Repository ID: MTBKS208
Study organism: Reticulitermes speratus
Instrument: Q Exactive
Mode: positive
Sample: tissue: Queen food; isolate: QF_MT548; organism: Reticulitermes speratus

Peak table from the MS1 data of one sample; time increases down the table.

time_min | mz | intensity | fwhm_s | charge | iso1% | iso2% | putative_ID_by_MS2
37.64 | 487.872 | 3.4e5 | 13 | - | - | - |
37.64 | 495.797 | 2.5e5 | 11 | - | - | - |
37.64 | 633.958 | 2.5e5 | 15 | 1 | 30 | - |
37.64 | 554.870 | 2.4e5 | 13 | - | - | - |
37.64 | 509.848 | 1.9e5 | 13 | - | - | - |
37.64 | 545.869 | 1.8e5 | 13 | - | - | - |
37.64 | 581.830 | 1.7e5 | 13 | - | - | - |
37.64 | 484.898 | 1.7e5 | 13 | - | - | - |
37.64 | 533.752 | 1.7e5 | 13 | - | - | - |
37.64 | 541.875 | 1.7e5 | 13 | 1 | 26 | - |
37.64 | 536.823 | 1.5e5 | 13 | - | - | - |
37.64 | 587.916 | 1.4e5 | 13 | - | - | - |
37.64 | 531.853 | 1.4e5 | 13 | - | - | - |
37.68 | 555.854 | 3.2e6 | 9 | 1 | 23 | 7 |
37.68 | 573.900 | 2.8e6 | 15 | 1 | 20 | 5 |
37.68 | 569.906 | 7.0e5 | 13 | 1 | 26 | 75 |
37.68 | 468.845 | 6.6e5 | 11 | 1 | 16 | - |
37.68 | 593.810 | 3.1e5 | 13 | 1 | 23 | 28 |
37.68 | 530.870 | 2.2e5 | 13 | - | - | - |
37.68 | 597.804 | 2.0e5 | 13 | 1 | 24 | - |
37.68 | 577.836 | 2.0e5 | 13 | 1 | 34 | 19 |
37.68 | 528.904 | 1.9e5 | 13 | - | - | - |
37.68 | 509.873 | 1.8e5 | 13 | 1 | 20 | - |
37.68 | 494.749 | 1.7e5 | 13 | - | - | - |
37.68 | 482.897 | 1.6e5 | 13 | - | - | - |
37.68 | 466.851 | 1.5e5 | 13 | - | - | - |
37.68 | 537.807 | 1.4e5 | 13 | - | - | - |
37.68 | 453.810 | 1.4e5 | 13 | - | - | - |
37.72 | 758.222 | 1.2e6 | 14 | 1 | 74 | 60 |
37.72 | 379.014 | 4.7e5 | 10 | - | - | - |
37.72 | 378.978 | 3.1e5 | 13 | - | - | - |
37.72 | 243.019 | 2.5e5 | 18 | - | - | - |
37.80 | 565.567 | 2.8e5 | 12 | 1 | 42 | - |
37.84 | 772.585 | 1.7e5 | 9 | 1 | 45 | - |
38.07 | 573.900 | 9.0e5 | 7 | - | - | - |
38.42 | 633.486 | 5.5e5 | 8 | 1 | 39 | 11 |
38.42 | 612.557 | 4.9e5 | 8 | 1 | 33 | - | C37H70O5 [M+NH4]+
38.59 | 593.810 | 2.5e5 | 10 | - | - | - |
38.66 | 573.901 | 2.0e6 | 10 | 1 | 21 | - |
38.66 | 555.854 | 1.4e6 | 10 | 1 | 24 | 8 |
38.66 | 571.905 | 4.4e5 | 8 | - | - | - |
38.66 | 470.846 | 3.9e5 | 10 | - | - | - |
38.66 | 569.906 | 3.8e5 | 10 | 1 | 29 | - |
38.66 | 527.859 | 3.7e5 | 10 | - | - | - |
38.66 | 530.903 | 2.7e5 | 10 | - | - | - |
38.66 | 550.875 | 2.6e5 | 10 | - | - | - |
38.66 | 553.859 | 2.3e5 | 10 | - | - | - |
38.66 | 379.014 | 2.1e5 | 10 | - | - | - |
38.66 | 615.911 | 2.0e5 | 10 | - | - | - |
38.66 | 633.958 | 1.9e5 | 10 | - | - | - |
38.66 | 487.872 | 1.9e5 | 10 | - | - | - |
38.66 | 427.815 | 1.8e5 | 10 | - | - | - |
38.66 | 577.836 | 1.7e5 | 10 | - | - | - |
38.66 | 378.978 | 1.5e5 | 10 | - | - | - |
38.66 | 472.841 | 1.4e5 | 10 | - | - | - |
38.69 | 513.843 | 3.3e5 | 10 | - | - | - |
38.69 | 597.804 | 1.6e5 | 10 | - | - | - |
38.72 | 612.557 | 2.4e6 | 11 | 1 | 39 | 10 |
38.72 | 633.486 | 2.2e6 | 11 | 1 | 40 | 11 |
38.72 | 617.512 | 4.7e5 | 11 | 1 | 41 | 8 |
38.93 | 573.900 | 7.9e5 | 17 | - | - | - |
38.93 | 555.854 | 7.6e5 | 8 | - | - | - |
38.93 | 470.846 | 2.3e5 | 13 | - | - | - |
38.93 | 527.859 | 1.8e5 | 9 | - | - | - |
38.93 | 530.903 | 1.7e5 | 13 | - | - | - |
38.93 | 593.810 | 1.6e5 | 9 | - | - | - |
38.93 | 569.906 | 1.5e5 | 9 | - | - | - |
38.93 | 571.905 | 1.5e5 | 13 | - | - | - |
38.96 | 638.572 | 1.6e6 | 11 | 1 | 41 | 12 | DG 36:2, C39H72O5 [M+NH4]+
38.96 | 659.502 | 1.3e6 | 11 | 1 | 45 | 13 |
38.96 | 643.527 | 2.8e5 | 11 | 1 | 47 | - |
39.02 | 574.903 | 1.5e5 | 13 | - | - | - |
39.02 | 513.843 | 1.5e5 | 19 | - | - | - |
39.04 | 592.676 | 1.3e6 | 10 | 1 | 49 | 11 |
39.04 | 832.241 | 3.1e5 | 11 | 1 | 79 | 64 |
39.23 | 638.572 | 2.4e5 | 11 | - | - | - | DG 36:2, C39H72O5 [M+NH4]+
39.27 | 647.502 | 1.8e5 | 9 | 1 | 35 | - |
39.27 | 626.572 | 1.4e5 | 9 | 1 | 51 | - |
39.77 | 370.404 | 5.0e5 | 11 | 1 | 26 | - |
39.77 | 593.810 | 3.0e5 | 9 | 1 | 27 | - |
39.94 | 304.267 | 2.4e5 | 132 | - | - | - |
39.98 | 555.854 | 1.3e6 | 10 | 1 | 30 | 9 |
39.98 | 569.906 | 3.2e5 | 10 | 1 | 28 | - |
39.98 | 527.859 | 3.1e5 | 10 | - | - | - |
39.98 | 615.912 | 2.4e5 | 10 | 1 | 44 | 11 |
39.98 | 553.859 | 2.3e5 | 21 | - | - | - |
39.98 | 511.872 | 1.8e5 | 10 | - | - | - |
40.12 | 325.178 | 2.3e5 | 1209 | - | - | - |
40.15 | 304.267 | 2.6e5 | 1032 | 1 | 16 | - |
40.45 | 661.517 | 8.6e5 | 8 | 1 | 43 | 12 |
40.45 | 640.588 | 7.7e5 | 8 | 1 | 40 | 6 | DG 36:1, C39H74O5 [M+NH4]+
40.45 | 645.543 | 1.6e5 | 8 | 1 | 42 | - |
40.49 | 304.234 | 2.3e5 | 171 | 1 | 17 | - |
40.56 | 555.854 | 1.0e6 | 8 | - | - | - |
40.56 | 573.900 | 7.8e5 | 10 | - | - | - |
40.56 | 470.846 | 2.9e5 | 8 | - | - | - |
40.56 | 577.836 | 1.9e5 | 10 | - | - | - |
40.56 | 530.903 | 1.9e5 | 8 | - | - | - |
40.77 | 573.901 | 8.5e5 | 8 | 1 | 19 | - |
40.77 | 470.846 | 2.1e5 | 12 | - | - | - |
40.77 | 571.905 | 2.0e5 | 8 | - | - | - |
40.87 | 530.903 | 1.8e5 | 13 | - | - | - |
41.05 | 573.900 | 1.3e6 | 8 | - | - | - |
41.05 | 555.854 | 9.5e5 | 8 | - | - | - |
41.05 | 647.459 | 4.3e5 | 10 | 1 | 47 | - | C42H64O3P+
41.05 | 569.906 | 2.2e5 | 8 | - | - | - |
41.05 | 571.905 | 2.1e5 | 8 | - | - | - |
41.30 | 573.900 | 1.8e6 | 13 | - | - | - |
41.65 | 555.854 | 7.4e5 | 8 | - | - | - |
41.65 | 573.900 | 5.7e5 | 10 | - | - | - |
41.65 | 569.906 | 2.0e5 | 6 | - | - | - |
41.65 | 527.859 | 1.9e5 | 8 | - | - | - |
41.65 | 593.810 | 1.8e5 | 10 | - | - | - |
41.65 | 577.836 | 1.6e5 | 6 | - | - | - |
41.65 | 513.842 | 1.5e5 | 6 | - | - | - |
41.65 | 470.846 | 1.4e5 | 8 | - | - | - |
42.12 | 304.263 | 1.7e5 | 85 | 1 | 22 | - |
42.19 | 258.899 | 2.8e5 | 617 | - | - | - |
42.19 | 242.925 | 2.1e5 | 613 | - | - | - |
42.19 | 342.861 | 1.5e5 | 592 | - | - | - |
43.05 | 326.887 | 1.5e5 | 592 | - | - | - |
43.24 | 274.873 | 2.6e5 | 614 | 1 | 5 | - |
43.66 | 426.467 | 1.9e5 | 9 | 1 | 35 | - |
43.75 | 573.900 | 7.3e5 | 13 | 1 | 20 | - |
43.75 | 470.846 | 1.6e5 | 9 | - | - | - |
43.85 | 555.854 | 4.9e5 | 13 | 1 | 22 | - |
44.54 | 304.263 | 1.5e5 | 182 | - | - | - |
44.62 | 550.592 | 1.4e5 | 10 | 1 | 51 | - |
44.82 | 573.900 | 7.0e5 | 7 | 1 | 20 | - |
44.82 | 555.854 | 4.3e5 | 7 | - | - | - |
45.05 | 555.854 | 8.3e5 | 8 | 1 | 27 | - |
45.05 | 573.901 | 6.0e5 | 10 | 1 | 22 | - |
45.05 | 470.846 | 2.5e5 | 8 | - | - | - |
45.05 | 569.906 | 2.4e5 | 8 | - | - | - |
45.05 | 593.810 | 2.2e5 | 8 | - | - | - |
45.05 | 527.859 | 1.8e5 | 8 | - | - | - |
45.05 | 577.836 | 1.8e5 | 8 | - | - | - |
45.05 | 615.912 | 1.6e5 | 8 | - | - | - |
45.05 | 511.872 | 1.6e5 | 8 | - | - | - |
45.05 | 530.903 | 1.5e5 | 8 | - | - | - |
45.62 | 573.900 | 4.4e5 | 13 | - | - | - |
46.12 | 573.901 | 5.3e5 | 5 | 1 | 21 | - |
46.12 | 555.854 | 3.0e5 | 5 | 1 | 25 | - |
46.66 | 573.900 | 5.8e5 | 11 | - | - | - |
46.95 | 573.900 | 3.3e5 | 9 | - | - | - |
46.95 | 555.854 | 1.8e5 | 7 | - | - | - |
47.03 | 304.263 | 1.5e5 | 15 | - | - | - |
47.30 | 573.900 | 5.2e5 | 8 | 1 | 23 | - |
47.30 | 555.854 | 3.6e5 | 7 | 1 | 30 | - |
47.64 | 573.900 | 6.6e5 | 7 | - | - | - |
47.64 | 555.854 | 6.1e5 | 7 | 1 | 23 | - |
47.64 | 569.906 | 1.9e5 | 5 | 1 | 31 | 79 |
47.64 | 470.846 | 1.8e5 | 7 | - | - | - |
47.81 | 876.802 | 2.6e5 | 7 | 1 | 58 | 19 | TG 52:2, C55H102O6 [M+NH4]+
47.84 | 902.818 | 2.0e5 | 8 | 1 | 63 | 17 |
47.96 | 555.854 | 2.3e5 | 9 | - | - | - |
48.14 | 573.900 | 6.1e5 | 8 | 1 | 19 | 6 |
48.14 | 555.854 | 3.4e5 | 8 | 1 | 23 | 8 |
48.14 | 571.906 | 1.4e5 | 8 | 1 | 16 | - |
48.40 | 429.240 | 2.0e5 | 1122 | - | - | - |
48.42 | 573.900 | 2.5e5 | 9 | 1 | 20 | - |
48.80 | 573.901 | 2.5e5 | 5 | - | - | - |
48.86 | 304.263 | 1.6e5 | 188 | 1 | 22 | - |
49.68 | 573.900 | 1.6e5 | 9 | - | - | - |
50.09 | 573.900 | 7.0e5 | 7 | 1 | 21 | 8 |
50.09 | 555.854 | 2.4e5 | 7 | 1 | 28 | - |
50.48 | 573.901 | 9.7e5 | 9 | 1 | 19 | 4 |
50.48 | 555.854 | 4.1e5 | 11 | 1 | 23 | - |
50.48 | 569.906 | 1.9e5 | 9 | 1 | 25 | 108 |
50.83 | 573.900 | 1.9e5 | 14 | - | - | - |
51.72 | 573.900 | 4.2e5 | 13 | 1 | 22 | - |
52.04 | 555.854 | 1.9e5 | 7 | - | - | - |
52.24 | 555.854 | 2.0e5 | 15 | 1 | 23 | 11 |
52.64 | 304.263 | 1.6e5 | 157 | - | - | - |
52.92 | 574.903 | 1.9e5 | 23 | - | - | - |
52.95 | 555.854 | 3.6e5 | 20 | 1 | 27 | 9 |
52.95 | 569.906 | 1.7e5 | 21 | 1 | 28 | 106 |
53.15 | 304.234 | 2.1e5 | 30 | - | - | - |
54.17 | 329.005 | 3.8e5 | 2044 | - | - | - |
54.59 | 573.900 | 1.1e6 | 123 | - | - | - |
54.59 | 571.905 | 2.6e5 | 62 | - | - | - |
54.59 | 633.958 | 1.7e5 | 62 | - | - | - |
54.59 | 597.804 | 1.5e5 | 100 | 1 | 20 | - |
54.68 | 513.843 | 1.9e5 | 62 | 1 | 19 | - |
54.79 | 304.263 | 1.5e5 | 113 | - | - | - |
54.84 | 569.906 | 1.7e5 | 92 | - | - | - |
55.40 | 327.008 | 4.2e5 | 2169 | - | - | - |
55.44 | 555.854 | 3.1e5 | 62 | - | - | - |
55.44 | 574.903 | 2.1e5 | 93 | - | - | - |
57.10 | 530.870 | 1.4e5 | 91 | - | - | - |
57.53 | 573.900 | 1.4e6 | 30 | 1 | 20 | 6 |
57.53 | 597.804 | 2.4e5 | 28 | 1 | 17 | 9 |
57.53 | 633.958 | 1.7e5 | 28 | - | - | - |
57.56 | 555.854 | 3.3e5 | 25 | 1 | 25 | - |
57.56 | 571.905 | 2.6e5 | 54 | 1 | 21 | - |
57.56 | 414.173 | 1.9e5 | 189 | 1 | 21 | - |
57.56 | 569.906 | 1.8e5 | 28 | 1 | 25 | - |
57.62 | 243.019 | 2.4e5 | 349 | - | - | - |
57.62 | 261.066 | 2.1e5 | 150 | 1 | 10 | - |
57.64 | 262.050 | 4.5e5 | 403 | 1 | 8 | - |
57.64 | 280.097 | 3.6e5 | 149 | - | - | - |
57.64 | 294.149 | 3.1e5 | 68 | - | - | - |
57.64 | 275.118 | 2.8e5 | 94 | 1 | 11 | - |
57.64 | 513.843 | 2.1e5 | 54 | - | - | - |
57.64 | 379.013 | 2.0e5 | 23 | 1 | 16 | - |
57.79 | 304.267 | 2.3e5 | 134 | - | - | - |
